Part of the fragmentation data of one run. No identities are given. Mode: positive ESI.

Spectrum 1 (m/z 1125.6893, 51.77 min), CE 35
864.4908	2
995.6746	7
996.7461	3
1038.7449	3
1039.6995	2
1066.6620	100
1067.6665	43
1096.7386	3
1106.6599	22
1107.7992	12

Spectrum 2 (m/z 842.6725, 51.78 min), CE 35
333.4004	2
565.1143	4
646.9172	3
662.7323	12
680.4730	100
768.5151	3
776.8082	2
815.9985	2
823.6945	4
824.5601	9

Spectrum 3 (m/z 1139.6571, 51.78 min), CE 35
879.4114	1
1010.5903	4
1053.7656	3
1081.5955	100
1111.5559	3
1121.0277	2
1121.6472	36

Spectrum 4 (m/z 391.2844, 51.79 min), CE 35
149.0777	100
167.0488	28
260.2486	11
278.9743	30
303.0682	3
308.1989	3
309.1253	7
359.1244	6
363.1247	3
373.2238	3

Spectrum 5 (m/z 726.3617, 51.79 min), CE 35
321.7618	38
368.3513	31
447.5400	34
473.1465	33
509.3290	39
590.6572	40
613.4308	100
614.5391	100
628.2838	32
707.2225	94

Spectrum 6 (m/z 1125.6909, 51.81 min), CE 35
995.6453	6
996.7104	6
1038.7388	3
1039.7141	3
1066.5930	100
1067.6744	73
1096.6506	3
1097.7307	3
1106.6527	23
1107.7551	20

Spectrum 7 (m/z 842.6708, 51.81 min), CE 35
539.8473	2
598.7950	2
644.4587	2
662.6121	14
679.8392	4
680.5107	100
730.3795	3
774.5565	2
824.2130	6
824.9136	2

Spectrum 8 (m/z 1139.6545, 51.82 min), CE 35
914.6769	2
1010.6726	3
1053.6476	3
1081.6216	100
1111.5833	3
1121.6134	36

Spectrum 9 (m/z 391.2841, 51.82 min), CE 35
149.0034	100
167.0934	21
259.8521	4
278.0400	1
279.0117	29

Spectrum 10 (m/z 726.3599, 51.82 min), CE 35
427.9039	20
469.5167	29
569.1627	15
596.6968	25
612.4001	38
613.4716	100
614.5893	24
707.1228	36
708.7534	37
711.3988	19

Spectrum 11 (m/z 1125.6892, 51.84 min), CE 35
864.5725	2
995.6731	8
996.6499	3
1038.7797	4
1066.0750	21
1066.7001	100
1067.6384	58
1096.6187	4
1106.6470	27
1107.6595	14

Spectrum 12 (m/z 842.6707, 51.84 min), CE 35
597.2838	3
644.7365	2
662.5347	8
679.9584	15
680.5686	100
729.4229	2
823.6668	2
824.6215	7
828.8758	3
833.9832	3

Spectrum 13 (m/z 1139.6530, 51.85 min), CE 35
1010.5371	4
1053.5234	3
1081.5667	100
1082.2507	1
1111.6377	2
1121.6416	38

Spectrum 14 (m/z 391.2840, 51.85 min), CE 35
148.9889	100
167.1029	26
278.9236	26
309.1941	1
363.6682	1

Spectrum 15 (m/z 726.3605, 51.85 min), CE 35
397.2607	21
497.4254	32
522.5895	43
542.3066	27
612.6646	100
613.4050	67
614.6136	61
707.4943	98
708.6135	41
709.2148	22

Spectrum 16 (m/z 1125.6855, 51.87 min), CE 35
995.6000	7
996.7219	3
1038.7224	4
1065.9567	12
1066.7158	100
1067.6777	50
1096.6218	3
1097.7180	2
1106.6249	28
1107.6964	14

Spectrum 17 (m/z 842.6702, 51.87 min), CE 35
516.2577	2
530.1324	2
598.3692	3
599.4713	2
644.5331	2
662.5153	16
680.3775	100
752.2079	2
823.0944	2
824.5429	8

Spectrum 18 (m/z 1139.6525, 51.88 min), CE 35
914.5548	1
1010.0513	1
1010.7140	2
1053.6495	3
1081.5801	100
1111.5415	2
1121.6205	38
1122.4763	1

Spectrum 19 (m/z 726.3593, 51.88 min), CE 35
381.2944	22
515.4734	29
545.6088	27
613.1606	29
613.8276	67
626.6370	33
646.6680	63
671.6306	27
698.4326	22
707.5464	100

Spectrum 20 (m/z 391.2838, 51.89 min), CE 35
149.0202	100
167.0175	21
279.0603	22

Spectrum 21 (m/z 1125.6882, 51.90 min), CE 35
995.6223	8
996.6353	8
1039.6780	5
1066.1541	22
1066.7611	91
1067.6370	100
1096.7185	5
1097.7550	3
1106.7343	27
1107.7288	25

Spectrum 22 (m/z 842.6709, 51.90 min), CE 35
598.9201	2
599.6317	2
644.4985	2
662.4827	13
680.4097	100
711.3160	4
761.1072	2
767.8207	2
806.4178	3
827.8513	2

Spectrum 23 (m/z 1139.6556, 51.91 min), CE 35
1010.6565	4
1053.6674	3
1081.6102	100
1111.5795	3
1121.6149	37

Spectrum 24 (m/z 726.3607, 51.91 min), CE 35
441.3124	50
487.7598	23
586.2714	19
613.4205	100
614.6339	52
641.2911	23
653.7985	40
654.6690	30
707.7720	64
708.8227	35

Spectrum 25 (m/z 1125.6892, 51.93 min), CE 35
995.6821	6
996.6300	3
1038.7642	3
1039.7750	2
1066.6050	100
1067.6593	53
1096.7231	3
1097.7915	2
1106.6826	22
1107.6851	14

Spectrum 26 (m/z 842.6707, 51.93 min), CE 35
568.3947	2
592.6839	2
662.4433	20
680.4031	100
695.7445	3
761.0065	4
762.8904	3
806.9188	2
818.2739	6
824.5851	7

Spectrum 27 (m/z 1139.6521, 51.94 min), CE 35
914.5444	2
1010.5720	4
1053.6519	3
1081.6420	100
1082.6337	1
1111.5675	3
1121.6334	39

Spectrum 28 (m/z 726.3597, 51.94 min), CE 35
411.2045	28
467.4583	19
613.0407	37
613.6522	77
614.5441	23
640.3601	41
655.2853	20
689.6534	38
693.7320	24
707.2575	100

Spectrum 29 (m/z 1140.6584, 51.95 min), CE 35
1010.5718	5
1011.6686	2
1053.6060	3
1054.6946	2
1081.6631	100
1082.6606	82
1111.6392	3
1112.7147	2
1121.6763	40
1122.7683	34

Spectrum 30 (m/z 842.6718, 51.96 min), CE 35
598.9185	4
599.7112	4
662.6507	14
680.3705	100
703.5715	1
777.5842	2
783.4832	2
805.0499	1
809.9107	2
824.5105	7

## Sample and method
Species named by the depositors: Brassica oleracea var. capitata
MS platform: LTQ-FT (Thermo Fisher Scientific)
Sample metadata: cultivar: Satsukiou; organism: Brassica oleracea var. capitata; tissue: leaf
Study: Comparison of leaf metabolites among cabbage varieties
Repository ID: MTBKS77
